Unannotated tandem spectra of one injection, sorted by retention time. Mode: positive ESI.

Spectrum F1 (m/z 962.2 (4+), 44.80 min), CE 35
925.9/257
929.8/254
946.7/794
949.2/999
951.0/433
1228.1/330
1234.1/831
1239.2/347
1244.9/334
1245.6/309

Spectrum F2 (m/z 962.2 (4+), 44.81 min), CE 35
901.4/303
933.8/352
937.7/371
946.7/999
948.9/884
949.6/445
1227.8/420
1234.1/503
1239.5/328
1245.4/302

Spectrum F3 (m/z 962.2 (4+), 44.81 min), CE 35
930.0/362
934.1/357
942.3/379
946.9/956
949.1/999
951.1/558
1227.8/377
1233.5/331
1234.4/714
1245.1/458

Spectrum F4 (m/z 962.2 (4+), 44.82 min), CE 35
930.3/239
934.0/215
946.7/308
947.3/220
949.3/999
951.0/374
1228.2/233
1233.9/246
1234.7/220
1245.8/229

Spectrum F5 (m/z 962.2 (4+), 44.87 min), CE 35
929.9/266
933.4/213
946.8/767
949.0/999
951.0/221
1222.0/208
1228.4/216
1234.4/339
1244.9/252
1245.6/290

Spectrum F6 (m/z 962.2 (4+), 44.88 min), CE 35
901.8/212
930.0/305
933.3/222
946.9/519
949.2/999
950.9/281
1222.3/209
1228.4/234
1234.2/552
1245.3/476

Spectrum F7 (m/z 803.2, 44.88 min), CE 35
309.1/570
333.1/480
335.0/484
358.2/645
497.0/724
611.3/427
687.6/566
773.4/999
786.4/647
787.3/954

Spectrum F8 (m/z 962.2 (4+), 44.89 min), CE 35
901.4/297
937.3/418
944.6/454
946.6/842
949.1/999
950.7/342
1228.1/564
1234.1/640
1239.2/298
1244.8/490

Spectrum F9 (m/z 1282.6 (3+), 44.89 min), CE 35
1195.5/296
1201.5/744
1233.7/259
1238.9/191
1259.3/186
1261.6/273
1262.3/202
1265.2/999
1267.7/398
1270.9/254

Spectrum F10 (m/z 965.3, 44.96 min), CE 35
546.2/297
620.5/387
833.1/394
914.4/306
931.7/573
933.2/729
935.8/456
939.7/937
945.4/333
951.3/999

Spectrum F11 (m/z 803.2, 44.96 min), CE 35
333.1/263
334.1/200
335.1/436
643.2/392
736.3/488
755.2/232
773.4/821
787.0/999
788.5/239
790.0/265

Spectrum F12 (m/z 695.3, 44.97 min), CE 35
325.1/97
357.2/58
512.2/58
524.2/108
627.3/56
641.3/62
645.2/245
659.2/271
663.3/376
677.1/999

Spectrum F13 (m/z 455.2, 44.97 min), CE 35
189.0/376
207.1/380
230.9/409
291.0/463
297.2/161
315.1/150
333.3/83
409.0/89
419.1/342
437.0/999

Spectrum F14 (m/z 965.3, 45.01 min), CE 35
451.9/417
574.2/504
615.2/901
696.3/643
901.6/554
928.2/999
933.2/485
935.3/471
937.4/665
947.1/786

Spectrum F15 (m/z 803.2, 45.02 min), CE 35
333.0/538
334.0/620
335.0/337
611.2/257
642.8/241
701.2/321
760.5/268
773.3/999
786.6/382
787.7/594

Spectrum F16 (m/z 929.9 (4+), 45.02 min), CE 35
897.7/572
901.0/472
905.3/488
914.5/863
917.0/888
918.8/694
1185.2/414
1191.0/999
1196.3/484
1202.2/701

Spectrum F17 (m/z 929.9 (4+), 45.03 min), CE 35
893.7/569
902.0/639
905.5/461
914.3/999
916.7/993
1156.1/430
1161.8/451
1191.2/533
1196.2/566
1201.9/672

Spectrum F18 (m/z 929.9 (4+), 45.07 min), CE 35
900.8/296
901.8/446
905.8/231
914.5/614
917.0/999
918.8/434
1185.3/324
1191.3/432
1196.4/270
1202.1/754

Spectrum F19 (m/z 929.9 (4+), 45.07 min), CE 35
901.7/752
905.5/435
914.4/999
916.7/733
918.7/784
1115.9/395
1185.2/415
1191.3/421
1202.0/756
1207.3/375

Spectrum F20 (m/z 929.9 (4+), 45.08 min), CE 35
896.9/275
897.9/276
901.9/406
912.5/335
914.7/684
917.1/999
919.0/741
1185.7/281
1191.1/781
1202.3/946

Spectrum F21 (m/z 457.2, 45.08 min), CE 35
133.0/333
143.1/48
145.1/34
173.0/999
191.0/594
209.1/348
231.0/35
248.9/53
420.9/91
439.2/299

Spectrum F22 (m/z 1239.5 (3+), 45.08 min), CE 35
1115.9/293
1145.0/511
1167.7/999
1191.4/605
1201.3/465
1202.3/460
1219.0/518
1221.9/638
1222.6/399
1224.7/679

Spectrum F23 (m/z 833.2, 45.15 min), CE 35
447.2/279
565.4/463
652.1/337
668.3/339
670.5/999
725.2/621
746.0/315
797.2/673
807.4/280
815.5/322

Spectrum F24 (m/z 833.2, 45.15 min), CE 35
334.4/646
481.8/713
658.3/962
670.4/562
671.4/758
696.6/938
787.4/567
802.5/999
816.1/608
817.0/669

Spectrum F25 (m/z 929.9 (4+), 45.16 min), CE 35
897.9/376
901.7/544
905.4/554
914.6/696
917.2/999
918.9/758
1190.6/378
1191.3/443
1196.4/547
1201.9/634

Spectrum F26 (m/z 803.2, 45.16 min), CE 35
427.5/309
452.7/350
476.2/289
627.4/725
663.4/364
710.6/386
712.8/310
771.1/999
784.6/459
785.5/665

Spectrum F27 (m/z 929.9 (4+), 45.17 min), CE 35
897.9/501
914.2/700
916.9/999
918.7/471
1116.0/657
1190.6/531
1191.3/555
1196.3/666
1201.7/842
1202.4/569

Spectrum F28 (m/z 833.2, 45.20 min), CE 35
470.4/485
502.5/261
652.4/703
670.5/545
671.6/490
672.7/359
689.6/504
726.3/283
767.5/335
817.0/999

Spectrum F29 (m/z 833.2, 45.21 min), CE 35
318.2/135
333.2/999
334.2/330
339.0/708
340.1/221
375.1/202
495.1/294
496.2/144
815.4/189
816.1/132

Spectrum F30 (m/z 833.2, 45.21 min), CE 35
333.2/999
335.1/305
650.4/372
659.2/407
672.3/269
674.5/317
799.3/340
801.7/402
803.4/440
816.8/604

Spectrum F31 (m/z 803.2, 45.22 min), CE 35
393.6/478
439.5/557
535.4/403
592.4/740
614.1/367
669.1/672
739.1/776
771.4/999
775.5/334
803.4/416

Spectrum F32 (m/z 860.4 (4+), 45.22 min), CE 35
825.4/215
1022.9/89
1060.5/206
1071.9/172
1076.5/103
1098.3/176
1103.6/76
1108.9/120
1109.6/999
1114.2/289

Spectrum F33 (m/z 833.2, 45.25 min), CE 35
318.2/541
321.1/414
333.1/699
339.0/449
657.3/341
670.5/461
671.4/999
727.3/353
781.1/806
787.9/332

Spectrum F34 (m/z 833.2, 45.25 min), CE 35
317.1/93
318.1/235
333.1/999
334.1/209
339.1/714
375.1/131
495.1/300
500.9/90
815.1/95
816.2/77

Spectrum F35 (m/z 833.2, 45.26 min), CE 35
333.1/349
339.1/605
489.2/599
647.2/270
656.5/329
660.3/254
674.2/999
785.1/291
803.3/686
816.9/838

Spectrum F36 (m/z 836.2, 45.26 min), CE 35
660.3/588
674.4/999
675.7/220
719.4/967
801.3/272
804.2/595
806.5/295
813.0/656
818.3/317
822.5/252

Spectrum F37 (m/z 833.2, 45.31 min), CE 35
334.2/367
335.0/391
496.1/490
674.5/765
728.9/537
759.4/379
769.0/420
803.2/674
817.4/999
819.9/553

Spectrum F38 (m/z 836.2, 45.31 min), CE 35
334.2/109
631.4/94
660.6/133
673.1/97
674.3/330
719.5/999
790.5/98
804.4/608
818.2/256
820.7/101

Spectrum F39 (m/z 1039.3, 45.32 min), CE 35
485.1/192
536.6/230
815.2/999
845.3/274
863.1/963
908.0/294
909.1/193
914.3/527
969.9/709
1021.4/782

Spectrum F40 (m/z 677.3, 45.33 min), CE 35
286.1/155
288.2/54
372.0/41
522.1/259
659.2/999

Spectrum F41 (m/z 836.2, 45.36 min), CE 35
339.3/69
377.2/87
469.4/70
674.5/356
719.4/323
749.3/74
786.2/74
804.3/999
817.2/215
818.4/101

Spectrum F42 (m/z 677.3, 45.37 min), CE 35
286.0/138
288.2/44
372.1/39
522.1/248
659.1/999

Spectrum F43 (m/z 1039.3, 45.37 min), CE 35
420.2/352
553.6/771
636.6/730
685.5/344
687.2/938
859.7/357
863.4/999
955.8/707
995.2/350
1010.8/324

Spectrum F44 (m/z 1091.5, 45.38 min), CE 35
875.8/422
996.4/397
1011.0/764
1017.5/410
1043.2/356
1045.2/374
1048.2/389
1056.1/858
1058.2/344
1074.2/999

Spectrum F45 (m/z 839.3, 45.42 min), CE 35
480.4/393
663.1/530
670.7/390
671.5/596
684.1/667
714.8/451
719.2/455
806.5/999
807.4/491
821.5/571

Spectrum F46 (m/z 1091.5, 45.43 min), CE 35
732.7/504
747.2/503
918.9/537
933.6/743
975.2/460
1028.2/542
1029.2/851
1073.6/999
1074.6/513
1075.2/657

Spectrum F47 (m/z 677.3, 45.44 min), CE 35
286.1/134
288.2/56
372.1/41
429.4/32
522.1/267
659.2/999

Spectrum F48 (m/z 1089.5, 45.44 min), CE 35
479.3/116
664.2/73
834.5/104
986.4/276
1006.9/184
1037.0/72
1039.3/128
1043.8/999
1054.3/81
1067.8/100

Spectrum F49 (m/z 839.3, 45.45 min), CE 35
452.4/337
659.5/323
660.3/307
678.4/669
783.0/471
789.8/463
804.2/432
808.3/999
809.1/505
822.2/652

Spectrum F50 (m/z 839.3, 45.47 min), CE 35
627.1/281
677.1/327
701.3/178
733.9/242
774.3/195
796.6/427
807.3/340
810.1/230
821.1/999
828.4/264

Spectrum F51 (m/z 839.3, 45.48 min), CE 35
543.2/245
660.3/780
664.8/291
713.0/235
735.7/380
791.8/224
802.6/224
808.1/723
822.3/999
824.0/264

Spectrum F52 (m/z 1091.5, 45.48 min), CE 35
664.3/462
745.3/646
959.4/739
1012.8/999
1028.6/697
1040.3/915
1044.2/509
1045.0/599
1076.8/675
1079.0/781

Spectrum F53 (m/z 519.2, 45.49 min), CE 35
325.2/420
339.2/456
340.3/374
343.2/508
437.8/227
446.7/406
459.1/199
501.1/999
502.0/250
503.9/230

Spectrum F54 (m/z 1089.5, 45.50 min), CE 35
607.4/103
664.4/135
699.4/105
834.5/204
986.3/108
1043.8/999
1048.1/89
1054.1/284
1071.3/131
1078.5/92

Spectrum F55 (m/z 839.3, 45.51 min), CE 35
659.2/753
677.0/702
731.6/256
734.1/447
789.4/962
803.7/524
806.7/604
821.1/999
826.1/304
827.5/428

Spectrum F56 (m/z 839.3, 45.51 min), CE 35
515.6/99
660.5/349
678.2/211
682.5/88
703.3/92
775.8/105
789.7/216
808.2/623
822.3/999
828.0/204

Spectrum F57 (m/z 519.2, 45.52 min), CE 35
325.2/435
339.1/549
340.1/587
343.1/981
357.2/298
437.7/206
487.0/311
501.1/999
502.3/214
509.4/166

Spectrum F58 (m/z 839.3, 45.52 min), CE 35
629.3/369
661.3/941
673.8/374
678.2/542
679.1/656
797.2/485
808.8/592
809.5/559
815.9/891
823.1/999

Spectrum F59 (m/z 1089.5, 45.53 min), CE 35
479.3/393
607.3/122
834.3/366
874.6/166
931.9/136
979.9/142
999.5/130
1043.7/999
1044.8/164
1054.2/491

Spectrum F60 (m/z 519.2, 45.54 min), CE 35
192.1/201
204.1/192
251.2/243
306.9/188
325.2/373
339.1/429
340.3/189
343.1/529
455.3/194
501.0/999

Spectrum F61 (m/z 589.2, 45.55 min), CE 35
311.1/288
323.1/405
325.2/66
347.2/72
401.2/81
505.2/119
523.1/212
541.1/211
559.1/999
571.3/81

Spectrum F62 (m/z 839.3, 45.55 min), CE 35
647.4/330
661.3/299
679.4/463
799.7/218
805.3/218
806.0/280
809.4/999
822.8/322
823.6/245
825.7/215

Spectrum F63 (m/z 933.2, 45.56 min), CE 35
692.6/467
712.7/411
715.2/403
776.3/433
777.3/417
818.4/731
870.1/715
910.5/730
915.6/999
922.1/523

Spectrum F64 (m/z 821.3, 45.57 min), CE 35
325.2/34
474.4/31
627.2/603
659.1/999
788.8/200
789.4/995
805.8/45

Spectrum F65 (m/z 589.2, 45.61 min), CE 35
311.1/365
323.1/427
335.2/95
347.2/64
401.1/92
505.2/112
523.1/251
541.1/280
558.6/72
559.2/999

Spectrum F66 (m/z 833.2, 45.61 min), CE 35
333.0/614
567.4/345
625.3/319
638.5/518
670.6/559
677.5/742
712.4/300
801.2/497
814.1/999
815.4/602

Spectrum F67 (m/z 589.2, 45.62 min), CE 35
311.1/307
312.1/215
323.1/331
324.1/325
523.0/139
524.3/124
542.1/285
559.1/634
560.1/999
571.2/140

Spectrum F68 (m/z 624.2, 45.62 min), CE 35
311.1/113
323.2/71
448.2/33
523.0/107
541.1/144
559.1/634
589.0/999
606.3/35

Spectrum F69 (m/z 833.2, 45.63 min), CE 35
567.2/661
594.1/730
645.1/598
710.2/763
745.4/664
767.6/874
815.5/652
816.5/999
822.2/862
822.8/835

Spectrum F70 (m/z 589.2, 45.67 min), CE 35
311.1/332
323.2/356
335.2/68
347.2/53
401.2/85
419.1/58
505.2/117
523.1/210
541.1/265
559.1/999

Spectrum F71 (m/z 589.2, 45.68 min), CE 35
311.1/470
323.1/625
324.1/186
505.1/180
523.1/205
541.1/348
542.0/204
559.1/999
560.1/470
571.1/340

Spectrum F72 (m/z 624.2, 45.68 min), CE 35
311.2/120
323.1/88
340.9/38
523.1/107
541.1/151
559.1/690
588.9/999

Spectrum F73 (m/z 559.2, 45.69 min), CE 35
311.1/635
323.2/241
335.2/283
353.2/237
401.2/435
419.2/240
505.2/273
515.2/188
523.1/765
541.2/999

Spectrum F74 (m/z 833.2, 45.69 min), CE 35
506.0/556
584.3/340
670.1/744
688.5/999
717.2/331
736.8/385
788.3/348
801.4/392
814.4/876
815.3/975

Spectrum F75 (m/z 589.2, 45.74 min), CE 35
311.1/408
323.1/550
324.1/339
524.1/330
541.0/271
542.1/171
559.1/884
560.2/999
571.0/200
572.3/256

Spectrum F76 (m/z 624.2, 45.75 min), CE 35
311.1/127
323.2/74
341.0/56
523.1/108
541.1/147
559.1/669
588.9/999
606.3/39

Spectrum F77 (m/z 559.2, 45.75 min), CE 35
311.1/640
323.1/303
335.2/254
353.1/252
401.2/421
419.1/235
505.2/269
515.3/241
523.1/807
541.1/999

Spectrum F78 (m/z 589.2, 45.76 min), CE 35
313.3/201
415.0/999
437.8/170
525.2/262
549.4/333
561.2/331
572.6/260
573.3/914
574.0/239
575.9/183

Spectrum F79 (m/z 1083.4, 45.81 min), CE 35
676.4/999
760.4/392
903.2/731
907.5/612
916.6/222
1048.3/288
1051.5/185
1064.1/539
1065.0/189
1083.0/99

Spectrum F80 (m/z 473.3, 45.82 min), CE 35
301.3/162
391.3/174
393.4/234
409.3/198
411.2/267
419.4/369
427.3/108
437.2/999
454.7/102
455.3/927

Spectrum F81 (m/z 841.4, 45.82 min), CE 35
629.4/355
652.5/265
661.3/999
665.4/472
679.7/273
684.4/216
724.5/226
809.4/666
823.4/679
841.4/216

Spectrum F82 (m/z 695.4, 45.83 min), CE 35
285.1/57
322.0/49
455.2/53
512.2/58
524.2/62
538.2/41
645.2/155
659.3/187
663.2/410
677.2/999

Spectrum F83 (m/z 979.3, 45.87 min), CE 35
459.2/97
502.1/667
603.2/145
655.5/346
803.4/255
887.0/436
956.8/931
959.0/999
960.4/359
961.2/690

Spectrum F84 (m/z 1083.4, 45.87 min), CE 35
469.0/311
495.4/160
781.7/402
815.5/216
847.9/292
864.0/263
985.7/225
997.6/999
1051.1/353
1065.3/523

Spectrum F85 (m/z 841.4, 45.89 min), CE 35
339.2/302
473.4/284
504.3/296
629.1/999
661.3/627
679.2/520
684.0/417
796.7/291
809.2/452
810.1/273

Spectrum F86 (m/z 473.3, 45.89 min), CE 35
187.1/86
301.2/136
391.3/178
393.4/196
409.3/218
411.2/260
419.2/373
427.2/108
437.3/999
455.3/973

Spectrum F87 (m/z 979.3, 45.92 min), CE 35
479.2/343
684.7/346
817.6/726
859.4/274
863.4/999
877.1/215
929.8/242
939.2/339
960.4/219
961.6/789

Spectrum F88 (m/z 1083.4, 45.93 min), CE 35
461.3/234
616.4/301
817.1/304
952.8/192
963.7/244
1045.1/302
1051.6/999
1060.6/526
1065.6/440
1069.2/325

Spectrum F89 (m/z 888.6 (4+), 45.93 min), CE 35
1108.1/116
1109.8/78
1114.1/126
1135.6/82
1136.3/156
1141.2/641
1141.9/139
1146.0/208
1147.2/999
1151.8/209

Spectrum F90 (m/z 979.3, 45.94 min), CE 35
347.2/100
524.2/679
686.2/86
759.3/85
848.1/999
911.5/100
936.5/287
947.7/131
961.7/128
964.5/148

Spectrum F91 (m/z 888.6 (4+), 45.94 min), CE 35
1103.4/85
1108.1/135
1109.5/88
1114.0/122
1130.1/86
1136.2/166
1141.1/700
1145.9/227
1147.1/999
1151.8/284

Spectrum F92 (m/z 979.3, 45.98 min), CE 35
459.2/295
617.4/342
657.5/257
840.9/260
846.7/673
868.5/735
942.6/999
947.3/471
961.0/288
963.1/437

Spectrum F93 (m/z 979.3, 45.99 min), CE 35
524.3/999
686.1/67
705.4/55
756.2/59
758.4/58
821.7/52
848.1/713
936.3/102
943.5/76
962.0/60

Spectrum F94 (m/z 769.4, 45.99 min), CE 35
395.2/664
413.3/470
430.4/275
593.4/392
607.4/319
737.2/379
738.2/331
739.1/325
750.4/314
751.1/999

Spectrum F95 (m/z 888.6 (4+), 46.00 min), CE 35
1098.2/183
1114.0/144
1130.2/152
1136.2/448
1141.0/595
1141.7/529
1145.7/249
1146.9/999
1147.5/993
1151.9/438

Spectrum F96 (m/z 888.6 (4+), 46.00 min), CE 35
1103.4/178
1108.0/157
1136.0/239
1136.8/164
1141.0/546
1141.7/780
1145.8/247
1146.9/785
1147.7/999
1152.0/462

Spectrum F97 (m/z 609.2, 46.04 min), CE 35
203.1/192
219.1/888
305.0/111
433.2/90
449.0/123
467.0/347
520.8/134
555.1/94
573.0/223
590.9/999

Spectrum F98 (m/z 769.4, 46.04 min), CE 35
413.4/331
430.5/241
431.4/268
540.6/256
719.1/371
733.0/280
737.2/270
738.7/220
750.8/999
751.5/530

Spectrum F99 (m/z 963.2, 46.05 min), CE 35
297.1/477
549.7/424
665.2/487
800.6/453
812.4/614
915.0/999
917.5/414
918.4/479
930.6/410
941.1/597

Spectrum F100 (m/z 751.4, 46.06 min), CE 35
285.2/231
395.4/999
413.3/611
580.2/72
653.4/71
663.0/63
664.1/71
691.7/176
732.3/136
733.2/592

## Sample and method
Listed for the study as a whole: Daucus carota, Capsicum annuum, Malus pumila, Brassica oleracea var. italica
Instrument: LTQ-FT (Thermo Fisher Scientific)
Run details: isolate: KDRI2022_SE62_KP013; organism: Spinacia oleracea; tissue: shoot
Project: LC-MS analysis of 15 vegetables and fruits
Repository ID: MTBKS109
